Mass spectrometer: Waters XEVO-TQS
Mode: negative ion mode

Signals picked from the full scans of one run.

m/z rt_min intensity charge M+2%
312.734 11.90 2.4e6 - -
327.394 11.90 2.0e6 - -
327.010 11.95 3.5e6 - -
297.626 11.95 2.8e6 - -
312.542 11.95 2.4e6 - -
340.965 11.95 2.3e6 - -
223.685 11.95 2.2e6 - -
213.121 11.95 2.2e6 - -
225.861 11.95 2.0e6 - -
341.029 11.95 1.8e6 - -
451.518 11.99 4.1e6 - -
327.138 11.99 3.4e6 - -
227.142 11.99 3.3e6 - -
632.092 11.99 3.2e6 - -
297.690 11.99 2.9e6 - -
296.474 11.99 2.7e6 - -
119.073 11.99 2.4e6 - -
223.557 11.99 2.1e6 - -
223.877 11.99 1.9e6 - -
267.154 11.99 1.7e6 - -
280.725 11.99 1.7e6 - -
119.009 12.03 2.8e6 - -
118.881 12.03 2.6e6 - -
116.384 12.03 2.6e6 - -
285.207 12.03 2.3e6 - -
266.961 12.03 2.2e6 - -
576.276 12.03 2.0e6 - -
422.072 12.03 1.7e6 - -
298.266 12.03 1.6e6 - -
478.915 12.08 3.7e6 - -
179.639 12.08 2.9e6 - -
280.981 12.08 2.9e6 - -
269.330 12.08 2.6e6 - -
94.616 12.08 2.5e6 - -
312.990 12.08 2.4e6 - -
203.454 12.08 2.3e6 - -
298.202 12.08 1.8e6 - -
160.880 12.08 1.4e6 - -
269.138 12.12 3.2e6 - -
327.074 12.12 3.0e6 - -
267.282 12.12 2.6e6 - -
151.405 12.12 2.4e6 - -
449.597 12.17 4.0e6 - -
268.818 12.17 3.4e6 - -
147.051 12.17 2.9e6 - -
178.422 12.17 2.2e6 - -
336.804 12.17 2.1e6 - -
179.895 12.17 2.1e6 - -
124.259 12.17 2.0e6 - -
341.349 12.17 1.9e6 - -
264.913 12.17 1.3e6 - -
268.946 12.21 2.9e6 - -
172.980 12.21 2.6e6 - -
281.109 12.21 2.6e6 - -
241.226 12.21 2.2e6 - -
341.157 12.21 2.0e6 - -
172.724 12.21 2.0e6 - -
253.069 12.21 1.9e6 - -
268.690 12.21 1.7e6 - -
576.404 12.25 2.9e6 - -
179.511 12.25 2.9e6 - -
339.877 12.30 3.9e6 - -
212.737 12.30 2.9e6 - -
479.619 12.30 2.7e6 - -
203.710 12.30 2.3e6 - -
215.042 12.30 2.1e6 - -
298.906 12.30 1.9e6 - -
340.453 12.34 3.9e6 - -
252.941 12.34 1.6e6 - -
223.621 12.39 3.2e6 - -
477.635 12.39 3.0e6 - -
297.882 12.39 2.6e6 - -
268.882 12.43 2.6e6 - -
180.279 12.43 2.4e6 - -
337.380 12.43 2.3e6 - -
421.047 12.47 2.7e6 - -
576.212 12.47 2.3e6 - -
241.098 12.52 2.3e6 - -
204.095 12.52 1.8e6 - -
298.842 12.52 1.4e6 - -
151.405 12.56 3.5e6 - -
326.626 12.56 3.1e6 - -
280.789 12.56 2.8e6 - -
266.769 12.56 2.1e6 - -
156.911 12.56 2.1e6 - -
203.582 12.56 2.1e6 - -
632.284 12.56 1.4e6 - -
312.606 12.60 3.0e6 - -
180.023 12.60 2.6e6 - -
266.833 12.60 2.6e6 - -
280.917 12.60 2.5e6 - -
266.641 12.60 2.4e6 - -
158.639 12.60 2.4e6 - -
313.182 12.60 2.4e6 - -
298.138 12.60 1.9e6 - -
241.290 12.60 1.6e6 - -
312.798 12.65 3.1e6 - -
269.010 12.65 2.1e6 - -
285.143 12.69 2.0e6 - -
297.690 12.69 1.7e6 - -
